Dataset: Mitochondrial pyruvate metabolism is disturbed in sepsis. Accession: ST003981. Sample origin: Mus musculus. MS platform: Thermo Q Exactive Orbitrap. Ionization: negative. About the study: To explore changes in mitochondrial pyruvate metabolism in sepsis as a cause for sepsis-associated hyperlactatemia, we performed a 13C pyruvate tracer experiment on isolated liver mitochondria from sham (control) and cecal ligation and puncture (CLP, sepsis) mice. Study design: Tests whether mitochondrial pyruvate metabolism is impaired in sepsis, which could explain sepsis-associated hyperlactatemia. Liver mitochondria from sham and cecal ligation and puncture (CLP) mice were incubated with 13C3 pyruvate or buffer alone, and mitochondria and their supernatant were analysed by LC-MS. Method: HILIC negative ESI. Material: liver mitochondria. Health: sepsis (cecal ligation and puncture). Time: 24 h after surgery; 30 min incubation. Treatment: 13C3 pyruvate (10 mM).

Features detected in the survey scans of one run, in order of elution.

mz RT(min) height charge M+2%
339.300 24.95 4.2e6 1 -
341.206 24.97 6.8e5 - -
130.944 24.98 1.5e7 - -
228.160 24.99 1.3e7 1 -
116.928 24.99 8.7e6 - -
211.153 24.99 2.2e6 - -
269.158 24.99 6.0e5 - -
509.359 25.01 1.8e6 - -
282.198 25.02 5.9e5 - -
253.168 25.02 5.6e5 - -
375.277 25.03 1.2e6 - -
143.108 25.04 6.2e6 - -
268.154 25.04 4.0e6 - -
510.363 25.04 5.4e5 - -
73.029 25.05 4.3e6 - -
254.175 25.05 4.3e6 1 -
153.092 25.05 6.4e5 - -
347.232 25.06 1.4e6 1 -
277.191 25.06 5.1e5 - -
321.180 25.07 6.2e5 - -
144.111 25.08 5.6e5 - -
354.190 25.09 2.6e6 1 -
318.182 25.09 8.2e5 - -
522.355 25.11 4.8e5 - -
128.072 25.12 6.5e5 - -
413.264 25.12 6.3e5 - -
225.149 25.12 5.3e5 - -
284.185 25.20 2.5e6 - -
357.237 25.21 1.8e6 - -
209.105 25.21 1.4e6 - -
367.295 25.22 7.3e5 - -
239.176 25.22 5.0e5 - -
201.149 25.22 4.9e5 - -
113.024 25.23 2.4e6 - -
222.113 25.23 1.4e6 - -
303.227 25.23 9.4e5 - -
348.193 25.24 8.3e5 - -
344.169 25.24 5.1e5 - -
296.185 25.25 8.8e6 - -
284.149 25.25 2.3e6 1 -
295.201 25.26 4.5e6 1 -
297.189 25.28 1.5e6 - -
297.217 25.29 1.9e6 - -
351.263 25.29 6.0e5 - -
355.258 25.30 1.5e6 - -
539.370 25.30 1.3e6 1 -
301.212 25.31 9.7e5 - -
625.443 25.31 7.3e5 1 -
280.154 25.32 9.2e5 - -
241.191 25.32 9.0e5 - -
207.150 25.32 8.7e5 - -
252.160 25.33 1.8e6 - -
426.340 25.36 1.6e6 1 -
242.165 25.36 4.6e5 - -
553.385 25.37 1.5e6 1 -
467.312 25.37 9.9e5 1 -
580.470 25.37 4.7e5 - -
312.126 25.38 1.4e6 1 -
236.201 25.38 8.2e5 - -
425.337 25.39 6.7e6 - -
98.061 25.39 4.0e6 - -
303.191 25.39 2.6e6 1 -
171.150 25.39 1.8e6 - -
481.328 25.39 1.1e6 1 -
154.124 25.39 1.0e6 - -
413.301 25.39 9.5e5 - -
498.354 25.39 8.0e5 1 -
355.294 25.39 5.2e5 - -
257.186 25.40 3.6e6 - -
184.170 25.40 1.6e6 - -
317.206 25.40 1.5e6 - -
272.149 25.40 6.8e5 - -
253.144 25.42 2.2e6 - -
209.154 25.42 6.6e5 - -
523.375 25.47 1.3e6 1 -
264.243 25.47 5.7e5 - -
525.391 25.48 2.1e6 1 -
283.238 25.48 2.0e6 1 -
371.253 25.48 1.4e6 1 -
325.211 25.48 1.1e6 - -
320.198 25.48 9.9e5 - -
284.222 25.49 1.1e7 - -
142.124 25.49 6.5e6 1 -
198.150 25.49 2.9e6 - -
233.118 25.49 2.1e6 1 -
139.076 25.49 9.1e5 - -
213.149 25.49 8.8e5 - -
172.958 25.49 5.6e5 - -
344.242 25.50 1.1e7 - -
350.232 25.50 8.2e5 - -
258.189 25.51 4.9e5 - -
343.258 25.53 5.0e6 1 -
511.375 25.55 1.2e6 1 -
342.190 25.55 7.7e5 - -
260.165 25.58 5.8e5 - -
342.299 25.59 6.9e6 1 -
337.284 25.59 2.2e6 - -
345.245 25.59 2.1e6 - -
285.225 25.59 1.7e6 - -
339.227 25.60 1.7e6 - -
284.131 25.60 8.1e5 - -
397.306 25.62 1.1e6 - -
338.288 25.66 5.5e5 - -
282.170 25.69 2.7e6 1 -
227.128 25.69 1.8e6 - -
201.149 25.69 1.3e6 - -
328.284 25.70 4.7e6 - -
298.274 25.71 1.2e6 - -
196.170 25.72 6.3e5 - -
310.237 25.73 4.7e5 - -
214.144 25.74 2.3e6 - -
226.181 25.74 1.4e6 1 -
337.211 25.74 9.4e5 - -
286.201 25.75 1.7e6 1 -
329.287 25.76 1.0e6 - -
100.077 25.76 9.5e5 - -
196.134 25.79 2.6e6 - -
327.227 25.79 1.8e6 1 -
183.139 25.79 1.5e6 - -
338.195 25.79 9.2e5 - -
242.175 25.79 1.4e7 1 -
243.159 25.79 1.1e6 - -
193.123 25.79 5.5e5 - -
262.144 25.80 6.3e5 - -
363.227 25.81 7.4e5 - -
324.180 25.81 7.3e5 - -
223.133 25.81 6.9e5 - -
308.185 25.82 1.4e6 - -
318.227 25.82 9.9e5 - -
357.310 25.82 6.5e5 - -
220.134 25.82 5.5e5 - -
321.253 25.82 4.7e5 - -
264.196 25.83 2.3e6 - -
283.103 25.83 2.3e6 - -
386.309 25.83 8.2e5 - -
359.253 25.84 1.4e6 1 -
310.201 25.85 8.1e6 1 -
192.139 25.86 8.1e5 - -
102.056 25.88 2.1e6 - -
252.196 25.88 1.5e6 - -
239.128 25.88 5.9e5 - -
329.243 25.90 2.0e6 1 -
383.290 25.90 5.9e5 - -
239.059 25.91 4.7e6 - -
223.028 25.91 1.6e6 - -
368.206 25.91 5.1e5 - -
241.056 25.91 5.1e5 - -
240.059 25.92 7.2e5 - -
415.316 25.92 5.9e5 - -
445.186 25.95 6.4e5 - -
325.200 25.95 5.5e5 - -
170.910 25.95 5.3e5 - -
186.150 25.98 1.6e6 - -
292.191 25.99 1.7e6 1 -
334.248 26.00 3.4e6 1 -
316.211 26.00 1.2e6 - -
267.207 26.00 7.4e5 - -
291.170 26.00 6.8e5 - -
484.375 26.00 5.5e5 - -
173.909 26.02 5.8e5 - -
322.201 26.03 7.8e5 - -
411.321 26.03 7.4e5 - -
176.909 26.04 8.9e5 - -
314.232 26.05 8.6e5 - -
187.134 26.06 7.6e5 - -
427.353 26.06 5.3e5 - -
354.226 26.09 7.7e6 - -
174.908 26.09 6.5e5 - -
237.136 26.11 5.0e5 - -
207.139 26.12 7.4e5 - -
385.305 26.14 3.6e6 - -
355.230 26.14 1.6e6 - -
167.144 26.14 5.4e5 - -
155.108 26.15 1.5e6 - -
211.134 26.16 8.1e6 1 -
365.243 26.18 1.9e6 - -
239.067 26.19 1.7e6 - -
368.315 26.21 5.9e5 - -
140.108 26.22 2.2e6 - -
395.254 26.22 1.1e6 - -
320.198 26.23 7.4e5 - -
335.232 26.23 5.7e5 - -
293.175 26.24 1.4e7 1 -
383.253 26.24 5.0e6 1 -
326.196 26.24 2.1e6 1 -
368.152 26.24 8.8e5 - -
264.160 26.24 6.8e5 - -
327.235 26.25 1.5e6 - -
315.191 26.25 6.9e5 - -
298.147 26.25 5.8e5 - -
279.207 26.26 1.5e6 - -
236.105 26.26 1.1e6 - -
324.235 26.26 5.7e5 - -
296.131 26.26 5.1e5 - -
384.201 26.26 4.8e5 - -
416.021 26.26 1.5e6 - -
250.180 26.27 1.1e6 - -
115.919 26.27 5.4e5 - -
351.227 26.27 5.2e5 - -
143.127 26.27 4.7e5 - -
326.232 26.29 7.9e6 - -
323.232 26.29 3.0e6 - -
250.144 26.29 1.2e6 - -
221.154 26.29 9.3e5 - -
224.129 26.30 3.4e6 1 -
227.176 26.30 1.6e6 - -
194.155 26.30 8.4e5 - -
547.327 26.30 7.0e5 - -
309.169 26.32 1.1e6 - -
237.132 26.32 5.6e5 - -
381.238 26.35 6.0e5 - -
325.248 26.35 4.9e5 - -
236.128 26.37 4.1e6 - -
183.186 26.37 1.7e6 - -
363.227 26.41 1.0e6 - -
352.156 26.42 6.6e5 - -
239.165 26.42 5.7e5 - -
296.222 26.42 5.4e5 - -
240.132 26.43 5.6e5 - -
254.212 26.45 5.3e5 - -
306.170 26.46 1.9e6 1 -
311.233 26.47 1.3e6 - -
407.254 26.47 5.3e5 - -
343.258 26.48 5.9e6 1 -
195.139 26.48 8.9e5 - -
239.128 26.49 3.7e6 - -
372.257 26.49 1.3e6 - -
341.214 26.49 1.1e6 - -
167.108 26.49 4.8e5 - -
427.280 26.50 4.1e6 1 -
391.258 26.50 5.1e5 - -
313.248 26.51 6.6e5 - -
496.338 26.51 4.8e5 - -
370.167 26.51 4.7e5 - -
371.253 26.52 6.2e6 - -
216.160 26.52 1.7e6 - -
388.316 26.52 6.5e5 - -
238.217 26.52 5.9e5 - -
413.264 26.52 4.9e5 - -
318.182 26.53 3.8e6 - -
113.022 26.53 2.7e6 - -
320.179 26.53 1.2e6 - -
413.337 26.53 1.2e6 - -
370.222 26.53 1.1e6 - -
329.206 26.53 9.0e5 - -
236.165 26.53 8.7e5 - -
453.369 26.53 6.4e5 - -
240.196 26.53 6.1e5 - -
269.186 26.54 5.5e6 1 -
509.359 26.54 2.1e6 1 -
321.253 26.54 5.7e5 - -
259.181 26.54 5.0e5 - -
379.331 26.55 7.8e5 - -
382.222 26.55 5.1e5 - -
380.254 26.56 9.5e5 - -
439.353 26.56 9.3e5 - -
241.191 26.56 7.1e5 - -
277.027 26.56 6.8e5 - -
347.232 26.56 4.7e5 - -
100.934 26.57 1.3e7 - -
169.048 26.57 2.8e6 - -
263.011 26.57 2.1e6 - -
181.009 26.57 1.3e6 - -
345.013 26.57 1.1e6 - -
238.181 26.57 8.0e5 - -
185.043 26.57 7.8e5 - -
246.980 26.57 4.7e5 - -
223.019 26.58 9.9e6 1 -
199.145 26.58 6.7e6 - -
127.001 26.58 5.4e6 - -
308.146 26.58 1.6e6 1 -
316.248 26.58 1.5e6 - -
253.168 26.58 8.0e5 - -
291.006 26.58 6.3e5 - -
303.004 26.58 5.0e5 - -
276.159 26.59 8.4e6 1 -
305.022 26.59 4.6e6 1 -
328.211 26.59 4.1e6 - -
356.242 26.59 6.9e5 - -
636.459 26.59 6.4e5 - -
282.198 26.59 5.9e5 - -
631.481 26.59 5.1e5 - -
387.024 26.60 1.1e6 - -
209.004 26.60 9.6e5 - -
325.200 26.60 8.8e5 - -
169.012 26.60 6.4e5 - -
319.214 26.60 5.0e5 - -
697.538 26.61 2.8e6 1 12
328.222 26.61 1.2e6 - -
251.050 26.61 7.5e5 - -
435.247 26.61 5.4e5 - -
183.027 26.61 5.2e5 - -
320.221 26.62 1.0e6 - -
259.136 26.62 8.0e5 - -
200.148 26.63 7.5e5 - -
208.134 26.64 3.0e6 - -
629.465 26.64 1.2e6 1 -
316.167 26.64 5.5e5 - -
576.422 26.64 5.0e5 - -
329.214 26.65 8.0e5 - -
256.227 26.65 7.7e5 - -
319.186 26.65 7.5e5 - -
702.517 26.65 6.0e5 - -
398.253 26.65 5.8e5 - -
356.261 26.66 9.5e5 - -
256.191 26.67 2.4e6 1 -
373.269 26.67 1.1e6 - -
116.928 26.68 1.0e7 - -
266.212 26.68 4.9e6 - -
300.217 26.68 2.2e6 1 -
222.149 26.68 1.7e6 - -
227.165 26.68 1.3e6 - -
306.206 26.69 5.5e6 1 -
355.258 26.69 4.3e6 - -
128.108 26.69 2.4e6 - -
212.165 26.71 1.2e7 - -
161.045 26.72 7.0e6 - -
317.198 26.72 1.5e6 - -
575.418 26.72 1.4e6 - -
260.186 26.72 8.9e5 - -
267.215 26.72 8.8e5 - -
384.240 26.72 7.0e5 - -
480.217 26.72 6.2e5 - -
380.243 26.73 5.4e5 - -
359.225 26.73 5.1e5 - -
409.269 26.74 1.1e6 - -
394.293 26.75 5.5e5 - -
358.221 26.77 2.4e6 - -
312.289 26.78 1.2e7 1 -
213.169 26.79 1.5e6 - -
225.168 26.79 9.1e5 - -
302.188 26.79 7.2e5 - -
373.232 26.79 6.1e5 - -
319.195 26.79 5.5e5 - -
334.177 26.80 7.1e5 - -
257.186 26.80 4.7e5 - -
281.222 26.81 1.2e7 1 -
326.232 26.81 7.9e6 1 -
342.299 26.81 4.1e6 - -
200.165 26.81 1.8e6 - -
324.216 26.81 1.2e6 - -
174.113 26.81 7.8e5 - -
423.321 26.81 7.4e5 - -
224.165 26.83 7.2e6 - -
356.206 26.83 2.3e6 - -
115.076 26.83 1.5e6 - -
343.303 26.86 9.2e5 - -
379.222 26.86 5.9e5 - -
313.212 26.87 1.8e6 - -
372.237 26.87 1.5e6 1 -
99.009 26.87 9.6e5 - -
262.180 26.87 9.5e5 - -
268.191 26.88 1.1e7 1 -
125.097 26.88 1.5e6 - -
157.123 26.89 1.4e7 - -
295.238 26.89 1.5e6 - -
275.185 26.89 1.3e6 - -
357.274 26.89 1.1e6 1 -
293.186 26.91 1.3e6 - -
265.180 26.92 1.3e6 - -
716.532 26.93 9.4e5 1 -
158.127 26.94 1.3e6 - -
666.469 26.94 5.1e5 - -
652.491 26.96 5.0e5 - -
309.217 26.97 4.2e6 1 -
87.044 26.97 4.2e6 - -
367.270 26.97 1.2e6 - -
450.266 26.97 9.5e5 - -
677.485 26.98 1.2e6 - -
757.508 26.98 9.1e5 - -
735.526 26.99 2.8e6 1 12
290.196 26.99 1.6e6 - -
449.262 27.00 4.0e6 - -
369.265 27.00 3.9e6 1 -
368.257 27.00 1.5e6 - -
430.255 27.00 5.7e5 - -
280.178 27.00 4.9e5 - -
467.185 27.01 1.5e6 1 -
650.475 27.01 1.2e6 - -
414.304 27.01 5.8e5 - -
678.489 27.01 4.8e5 - -
305.207 27.03 4.9e5 - -
220.134 27.05 7.4e5 - -
367.271 27.06 9.5e5 - -
169.123 27.06 8.3e5 - -
707.568 27.07 8.3e5 1 -
339.299 27.09 7.8e6 - -
278.175 27.09 3.7e6 - -
295.201 27.09 3.5e6 - -
245.186 27.09 2.4e6 1 -
169.087 27.09 1.0e6 - -
349.247 27.10 5.4e6 - -
395.290 27.10 2.6e6 1 -
375.277 27.10 1.6e6 - -
285.217 27.10 6.2e5 - -
662.474 27.10 4.8e5 - -
480.344 27.12 1.4e6 - -
315.227 27.12 7.2e5 - -
401.328 27.12 5.3e5 - -
252.196 27.13 1.4e6 - -
